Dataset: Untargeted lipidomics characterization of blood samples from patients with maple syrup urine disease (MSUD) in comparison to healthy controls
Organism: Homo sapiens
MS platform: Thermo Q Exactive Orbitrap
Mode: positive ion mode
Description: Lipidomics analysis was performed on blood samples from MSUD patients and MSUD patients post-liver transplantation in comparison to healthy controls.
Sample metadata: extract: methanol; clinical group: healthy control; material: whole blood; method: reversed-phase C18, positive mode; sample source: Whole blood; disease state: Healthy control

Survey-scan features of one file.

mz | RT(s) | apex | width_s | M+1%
445.3674 | 149 | 1.7e5 | 5 | -
815.6615 | 149 | 1.7e5 | 6 | -
132.1383 | 149 | 1.3e5 | 71 | -
885.5463 | 149 | 9.5e4 | 6 | -
850.5941 | 149 | 8.1e4 | 12 | -
748.5232 | 149 | 8.0e4 | 12 | -
642.5302 | 149 | 7.1e4 | 6 | -
683.5526 | 149 | 5.0e4 | 9 | -
399.3463 | 149 | 4.6e4 | 8 | -
760.5834 | 150 | 3.7e5 | 10 | 52
788.5774 | 150 | 3.6e5 | 14 | 53
860.6461 | 150 | 3.0e5 | 8 | 49
752.5210 | 150 | 1.6e5 | 5 | -
872.6355 | 150 | 7.2e4 | 9 | -
828.6084 | 152 | 3.9e5 | 12 | 43
812.5770 | 152 | 3.6e5 | 6 | 45
728.5211 | 152 | 2.3e5 | 6 | 45
803.6581 | 152 | 1.5e5 | 5 | -
890.5760 | 152 | 1.2e5 | 9 | -
154.1419 | 152 | 1.1e5 | 74 | -
710.5101 | 152 | 1.0e5 | 8 | -
660.5917 | 152 | 8.8e4 | 5 | -
256.1840 | 152 | 8.4e4 | 67 | -
491.3840 | 152 | 8.2e4 | 5 | -
615.4859 | 152 | 5.2e4 | 39 | -
304.2996 | 152 | 4.2e4 | 9 | -
214.1435 | 152 | 3.5e4 | 15 | -
213.1483 | 152 | 3.5e4 | 10 | -
202.0923 | 152 | 3.4e4 | 11 | -
186.0793 | 152 | 3.3e4 | 8 | -
166.0862 | 152 | 2.9e4 | 8 | -
739.5121 | 153 | 2.8e5 | 5 | -
448.9782 | 153 | 4.1e4 | 6 | -
778.5368 | 154 | 3.9e5 | 5 | 55
219.1741 | 154 | 2.6e5 | 8 | -
736.6548 | 154 | 1.6e5 | 10 | 45
155.1542 | 154 | 1.6e5 | 74 | -
734.6387 | 154 | 1.3e5 | 5 | -
810.5993 | 154 | 1.0e5 | 9 | -
902.6785 | 154 | 5.9e4 | 6 | -
